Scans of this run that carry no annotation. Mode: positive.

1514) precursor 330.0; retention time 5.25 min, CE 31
273.1; 78% / 285.1; 69% / 286.5; 60% / 287.2; 49% / 297.1; 79% / 299.2; 52% / 301.0; 100% / 313.2; 46% / 314.3; 52% / 330.4; 84%

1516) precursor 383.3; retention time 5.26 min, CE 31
153.9; 23% / 202.2; 28% / 239.2; 20% / 299.0; 29% / 311.3; 65% / 327.2; 76% / 351.3; 47% / 364.2; 21% / 365.1; 100% / 383.4; 75%

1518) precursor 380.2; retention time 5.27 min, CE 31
145.0; 15% / 146.1; 7% / 216.8; 7% / 217.7; 7% / 289.2; 15% / 290.0; 22% / 361.4; 20% / 362.0; 100% / 363.0; 4%

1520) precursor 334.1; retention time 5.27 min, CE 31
273.0; 25% / 277.3; 29% / 279.1; 26% / 291.2; 51% / 299.1; 62% / 301.2; 77% / 305.1; 26% / 315.3; 100% / 316.2; 37% / 317.2; 85%

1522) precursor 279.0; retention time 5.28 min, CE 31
149.1; 25% / 204.8; 100%

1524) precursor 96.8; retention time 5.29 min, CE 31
55.1; 100% / 69.2; 85% / 79.0; 39%

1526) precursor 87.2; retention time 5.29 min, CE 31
55.2; 100% / 57.2; 12% / 69.1; 100%

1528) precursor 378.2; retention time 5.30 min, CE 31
145.0; 28% / 216.3; 11% / 217.0; 8% / 288.9; 38% / 360.9; 100%

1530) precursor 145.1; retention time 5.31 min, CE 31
85.1; 100% / 86.2; 7% / 103.2; 6% / 127.1; 49%

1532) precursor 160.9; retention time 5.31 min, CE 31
115.1; 3% / 117.2; 4% / 118.1; 7% / 119.1; 5% / 128.2; 9% / 129.0; 100% / 133.1; 5% / 142.1; 5% / 143.1; 11%

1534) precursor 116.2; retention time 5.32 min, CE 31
70.1; 100% / 84.0; 5%

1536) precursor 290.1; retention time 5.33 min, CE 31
229.1; 5% / 233.2; 4% / 243.1; 5% / 247.1; 5% / 257.0; 12% / 258.0; 5% / 259.0; 4% / 271.2; 19% / 272.3; 22% / 273.1; 100%

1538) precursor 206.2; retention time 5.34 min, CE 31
191.2; 100%

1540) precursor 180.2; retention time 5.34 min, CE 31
116.1; 10% / 132.1; 7% / 133.2; 70% / 134.1; 100% / 135.2; 18% / 151.1; 3% / 161.1; 4% / 162.1; 8% / 163.0; 16%

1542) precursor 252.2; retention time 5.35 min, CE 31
191.1; 7% / 205.0; 5% / 206.2; 4% / 209.0; 7% / 223.0; 100% / 224.1; 12% / 225.1; 4% / 233.1; 16% / 234.2; 8% / 235.2; 4%

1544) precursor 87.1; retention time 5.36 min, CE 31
55.1; 100% / 57.1; 12% / 69.2; 78%

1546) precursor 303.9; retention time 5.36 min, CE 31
229.0; 25% / 243.3; 20% / 257.1; 25% / 271.1; 93% / 272.1; 32% / 275.1; 25% / 285.1; 100% / 286.2; 40% / 287.0; 89% / 288.5; 21%

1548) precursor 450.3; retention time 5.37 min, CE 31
144.4; 3% / 145.1; 16% / 216.1; 4% / 216.8; 11% / 288.9; 40% / 360.9; 9% / 432.9; 100%

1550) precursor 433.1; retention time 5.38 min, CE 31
373.0; 94% / 388.9; 35% / 401.2; 100% / 402.0; 32% / 402.8; 35% / 405.3; 29% / 414.1; 47% / 415.1; 46% / 415.9; 32% / 419.1; 34%

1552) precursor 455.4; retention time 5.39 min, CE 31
244.1; 11% / 319.2; 9% / 366.3; 10% / 383.3; 28% / 384.6; 15% / 423.1; 22% / 437.1; 100% / 438.1; 22% / 441.3; 21% / 455.4; 45%

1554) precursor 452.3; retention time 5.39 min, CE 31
144.9; 10% / 146.1; 4% / 216.8; 6% / 217.7; 4% / 289.1; 13% / 290.0; 17% / 361.9; 4% / 434.0; 100% / 435.0; 9%

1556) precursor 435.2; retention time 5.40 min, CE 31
197.0; 57% / 295.2; 38% / 374.8; 100% / 389.3; 83% / 390.2; 40% / 391.2; 78% / 402.4; 44% / 403.2; 77% / 417.4; 90% / 434.8; 69%

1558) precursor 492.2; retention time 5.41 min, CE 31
419.4; 15% / 427.0; 30% / 432.1; 32% / 445.0; 20% / 459.0; 89% / 461.3; 23% / 473.2; 51% / 474.3; 100% / 475.3; 32% / 482.3; 29%

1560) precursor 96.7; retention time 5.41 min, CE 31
55.2; 100% / 68.2; 30% / 69.2; 68%

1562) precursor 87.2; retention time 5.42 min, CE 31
55.1; 100% / 57.2; 10% / 69.1; 75%

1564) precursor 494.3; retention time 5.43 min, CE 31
184.1; 36% / 476.3; 100%

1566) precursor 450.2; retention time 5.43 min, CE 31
145.0; 19% / 216.8; 12% / 288.4; 9% / 289.1; 30% / 360.8; 9% / 432.9; 100%

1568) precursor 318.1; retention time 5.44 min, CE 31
257.1; 25% / 259.1; 23% / 261.1; 70% / 262.1; 100% / 271.2; 25% / 285.0; 74% / 287.1; 20% / 289.1; 25% / 299.2; 66% / 300.3; 26%

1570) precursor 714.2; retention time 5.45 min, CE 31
473.1; 40% / 528.8; 100% / 571.4; 5% / 584.2; 5% / 584.9; 49% / 669.4; 18% / 670.5; 4% / 681.6; 9% / 694.7; 7% / 695.9; 10%

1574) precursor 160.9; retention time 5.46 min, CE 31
118.2; 5% / 128.2; 11% / 129.0; 100% / 133.1; 4% / 142.1; 5% / 143.1; 14%

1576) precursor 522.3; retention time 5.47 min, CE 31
216.7; 12% / 288.9; 45% / 361.0; 12% / 433.1; 8% / 503.5; 6% / 505.0; 100%

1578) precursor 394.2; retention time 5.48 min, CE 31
201.2; 14% / 267.2; 35% / 281.1; 8% / 285.3; 62% / 303.3; 8% / 359.4; 8% / 362.4; 9% / 375.2; 12% / 376.3; 7% / 377.3; 100%

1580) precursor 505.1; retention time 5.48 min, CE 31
337.3; 71% / 432.2; 36% / 471.6; 39% / 473.4; 100% / 475.2; 39% / 476.4; 84% / 483.9; 41% / 487.4; 81% / 491.1; 36% / 492.3; 41%

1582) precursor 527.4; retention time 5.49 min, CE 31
274.8; 9% / 291.1; 9% / 292.8; 6% / 362.7; 12% / 382.9; 12% / 455.5; 8% / 509.0; 100% / 510.3; 20% / 517.9; 8% / 527.4; 100%

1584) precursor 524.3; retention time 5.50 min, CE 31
216.2; 4% / 217.0; 5% / 288.9; 20% / 289.9; 22% / 361.1; 5% / 362.0; 7% / 432.9; 4% / 433.9; 7% / 505.9; 100% / 507.2; 9%

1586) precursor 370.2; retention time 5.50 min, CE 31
243.2; 11% / 261.2; 49% / 335.2; 19% / 352.6; 9% / 353.2; 100%

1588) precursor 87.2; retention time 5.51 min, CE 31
55.1; 100% / 57.2; 9% / 69.2; 90%

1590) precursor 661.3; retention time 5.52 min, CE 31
520.5; 100% / 643.3; 34%

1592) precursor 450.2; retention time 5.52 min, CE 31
144.4; 4% / 145.1; 18% / 216.7; 15% / 288.9; 43% / 360.9; 14% / 417.3; 8% / 432.4; 22% / 433.1; 100% / 438.2; 8%

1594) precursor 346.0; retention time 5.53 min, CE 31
285.1; 5% / 311.2; 22% / 313.0; 9% / 329.1; 100%

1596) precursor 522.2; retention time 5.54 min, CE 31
177.0; 6% / 184.1; 43% / 216.7; 9% / 288.4; 5% / 289.1; 32% / 360.9; 8% / 432.8; 6% / 489.2; 4% / 503.9; 7% / 504.9; 100%

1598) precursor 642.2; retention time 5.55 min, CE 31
461.3; 5% / 540.3; 5% / 558.2; 54% / 588.3; 8% / 606.1; 38% / 624.2; 100%

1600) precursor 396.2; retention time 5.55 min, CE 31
153.1; 4% / 269.3; 15% / 287.2; 46% / 361.3; 10% / 379.2; 100%

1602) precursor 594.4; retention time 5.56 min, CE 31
216.8; 12% / 288.4; 12% / 289.1; 51% / 360.1; 5% / 360.9; 18% / 433.0; 19% / 504.1; 3% / 505.0; 12% / 577.0; 100%

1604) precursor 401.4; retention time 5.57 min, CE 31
291.3; 28% / 297.4; 28% / 333.1; 24% / 341.0; 43% / 356.4; 46% / 368.2; 74% / 369.2; 49% / 373.2; 27% / 383.2; 100% / 392.7; 43%

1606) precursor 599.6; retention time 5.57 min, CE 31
290.8; 17% / 339.4; 9% / 447.4; 12% / 527.5; 36% / 549.4; 11% / 567.2; 17% / 578.9; 11% / 581.0; 100% / 586.5; 16% / 599.6; 62%

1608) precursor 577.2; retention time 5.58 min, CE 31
255.3; 22% / 426.7; 24% / 517.2; 29% / 520.3; 51% / 521.2; 31% / 532.7; 19% / 544.8; 72% / 546.0; 46% / 559.4; 100% / 560.7; 23%

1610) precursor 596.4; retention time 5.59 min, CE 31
216.7; 8% / 288.9; 36% / 290.0; 28% / 360.9; 10% / 362.0; 9% / 433.9; 16% / 505.9; 13% / 577.3; 15% / 578.1; 100% / 579.1; 9%

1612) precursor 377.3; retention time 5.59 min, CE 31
208.9; 36% / 232.4; 22% / 292.8; 28% / 329.6; 26% / 343.9; 57% / 345.1; 57% / 347.2; 19% / 358.6; 44% / 359.3; 100% / 360.2; 18%

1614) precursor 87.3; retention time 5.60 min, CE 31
55.1; 100% / 57.2; 12% / 69.0; 66%

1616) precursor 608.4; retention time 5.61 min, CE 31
559.5; 9% / 575.4; 3% / 589.6; 9% / 590.4; 22% / 591.2; 100%

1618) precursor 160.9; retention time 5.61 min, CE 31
128.3; 7% / 129.0; 100% / 133.2; 3% / 142.0; 4% / 143.1; 9%

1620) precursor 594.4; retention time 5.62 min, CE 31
216.9; 12% / 288.3; 16% / 289.1; 57% / 361.0; 18% / 432.9; 20% / 504.1; 7% / 505.1; 15% / 561.4; 25% / 576.5; 23% / 577.2; 100%

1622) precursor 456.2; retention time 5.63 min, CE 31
423.2; 5% / 437.3; 4% / 439.1; 100%

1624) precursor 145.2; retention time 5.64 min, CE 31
85.1; 100% / 86.2; 7% / 103.2; 5% / 127.1; 52%

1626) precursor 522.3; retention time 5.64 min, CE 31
216.8; 12% / 289.0; 52% / 293.3; 9% / 360.2; 5% / 361.0; 16% / 433.0; 9% / 489.3; 9% / 503.6; 15% / 504.5; 30% / 505.1; 100%

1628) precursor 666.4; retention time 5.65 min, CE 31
216.8; 12% / 288.5; 22% / 289.1; 77% / 360.9; 31% / 431.3; 14% / 432.9; 39% / 505.0; 24% / 576.5; 11% / 648.5; 22% / 649.1; 100%

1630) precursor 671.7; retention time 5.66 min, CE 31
363.0; 31% / 373.9; 28% / 599.4; 87% / 607.2; 33% / 611.3; 44% / 638.1; 33% / 641.3; 58% / 652.7; 40% / 653.7; 100% / 654.4; 32%

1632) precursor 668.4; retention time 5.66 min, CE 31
289.0; 39% / 290.0; 32% / 361.9; 15% / 433.0; 12% / 433.9; 21% / 505.9; 17% / 577.4; 8% / 578.1; 11% / 649.4; 20% / 650.1; 100%

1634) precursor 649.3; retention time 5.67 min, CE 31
321.2; 55% / 395.4; 53% / 570.2; 42% / 587.7; 46% / 616.4; 74% / 617.4; 61% / 621.3; 59% / 630.6; 52% / 631.5; 100% / 632.6; 46%

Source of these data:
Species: Rattus norvegicus
Instrument: Thermo Q Exactive Orbitrap
Method: positive mode, reversed phase C18-PFP
Material: brain tissue
Sample: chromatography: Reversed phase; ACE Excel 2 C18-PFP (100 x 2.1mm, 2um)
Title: Cocaine administration and withdrawal
Accession: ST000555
